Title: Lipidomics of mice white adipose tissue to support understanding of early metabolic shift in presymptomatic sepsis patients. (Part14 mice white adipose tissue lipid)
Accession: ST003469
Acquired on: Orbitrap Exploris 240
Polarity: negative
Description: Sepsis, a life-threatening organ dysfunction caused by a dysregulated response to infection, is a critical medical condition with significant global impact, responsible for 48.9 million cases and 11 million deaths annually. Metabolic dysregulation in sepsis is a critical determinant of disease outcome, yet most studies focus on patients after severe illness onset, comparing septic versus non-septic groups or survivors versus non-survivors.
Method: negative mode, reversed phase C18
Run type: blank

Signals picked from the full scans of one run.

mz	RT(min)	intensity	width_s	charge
1311.186	14.69	5.5e5	4	-
743.139	14.70	9.3e5	7	1
1433.213	14.70	1.0e5	23	-
1298.172	14.73	3.7e5	3	1
1296.168	14.73	2.3e5	3	1
221.842	14.73	1.6e5	8	-
1375.246	14.73	1.5e5	8	1
1451.261	14.73	1.5e5	10	1
1430.117	14.73	1.4e5	9	-
1287.281	14.73	1.2e5	3	1
1438.205	14.73	1.1e5	21	-
1374.246	14.73	1.0e5	7	-
1341.267	14.74	4.5e5	9	-
1254.217	14.74	1.7e5	8	-
713.574	14.75	4.8e5	4	1
1311.202	14.75	3.8e5	10	1
1435.210	14.75	2.0e5	10	1
205.840	14.75	2.0e5	8	-
225.897	14.75	1.5e5	10	-
493.242	14.75	1.2e5	7	-
784.403	14.76	4.0e5	4	1
794.432	14.76	2.2e5	4	1
261.892	14.76	2.0e5	8	-
239.949	14.76	1.5e5	8	-
229.921	14.76	1.5e5	7	-
1499.157	14.76	1.4e5	6	-
1434.213	14.76	1.3e5	16	-
271.921	14.76	1.2e5	5	-
781.563	14.76	1.2e5	4	-
712.578	14.76	1.1e5	4	-
299.002	14.76	1.0e5	8	-
1462.211	14.77	2.3e5	20	1
219.845	14.77	2.2e5	8	-
215.868	14.77	1.9e5	7	-
221.025	14.77	1.7e5	37	-
263.889	14.77	1.5e5	8	-
217.866	14.77	1.3e5	7	-
502.138	14.77	1.3e5	7	1
207.837	14.79	1.8e5	7	-
1173.290	14.80	2.1e5	4	1
1301.246	14.81	3.8e5	7	1
1324.141	14.81	2.3e5	3	-
1326.141	14.81	1.9e5	3	-
1323.144	14.81	1.7e5	3	-
1306.229	14.81	1.4e5	5	-
1322.143	14.81	1.2e5	3	-
303.939	14.81	1.1e5	8	-
1334.173	14.81	1.1e5	3	-
1225.227	14.82	3.6e5	6	1
1223.226	14.82	2.7e5	5	1
1314.120	14.82	1.0e5	3	1
1414.224	14.83	7.3e5	3	1
1097.201	14.83	6.5e5	5	1
1406.191	14.83	4.8e5	3	1
1424.251	14.83	4.2e5	3	1
1405.325	14.83	4.0e5	3	1
1405.196	14.83	2.9e5	3	-
1283.194	14.83	2.5e5	5	-
805.104	14.83	1.1e5	7	-
1177.177	14.84	3.3e5	6	-
875.145	14.84	1.8e5	7	1
1315.208	14.84	1.4e5	4	-
804.105	14.84	1.3e5	7	-
1087.127	14.85	3.5e5	6	1
1085.128	14.85	3.4e5	6	-
1027.161	14.85	2.8e5	6	1
1443.187	14.85	2.3e5	21	-
803.105	14.85	1.5e5	7	-
1455.320	14.85	1.1e5	3	1
1116.212	14.85	1.1e5	5	-
1439.193	14.86	2.8e5	22	1
1367.145	14.86	2.5e5	5	-
1371.148	14.86	2.0e5	5	1
297.047	14.87	9.6e5	3	-
224.027	14.87	9.5e5	3	1
225.025	14.87	8.2e5	3	-
1248.307	14.87	2.7e5	3	1
240.059	14.87	2.5e5	3	-
298.046	14.87	1.8e5	3	-
952.234	14.87	1.7e5	3	1
1491.285	14.87	1.5e5	7	1
299.043	14.87	1.5e5	3	-
1025.250	14.87	1.4e5	4	1
1487.289	14.87	1.1e5	5	1
1322.328	14.87	1.1e5	3	1
1337.268	14.88	7.8e5	9	1
1442.190	14.88	3.0e5	21	-
241.056	14.88	1.9e5	5	-
951.234	14.88	1.7e5	4	-
1176.286	14.88	1.5e5	8	-
1429.117	14.88	1.1e5	6	1
1444.185	14.89	1.5e5	21	1
219.845	14.95	2.0e5	8	-
1225.226	14.95	1.9e5	5	-
1173.290	14.95	1.7e5	8	-
1454.260	14.95	1.6e5	9	1
1242.279	14.95	1.5e5	4	1
215.868	14.95	1.4e5	8	-
221.842	14.95	1.3e5	8	-
1165.260	14.95	1.3e5	4	1
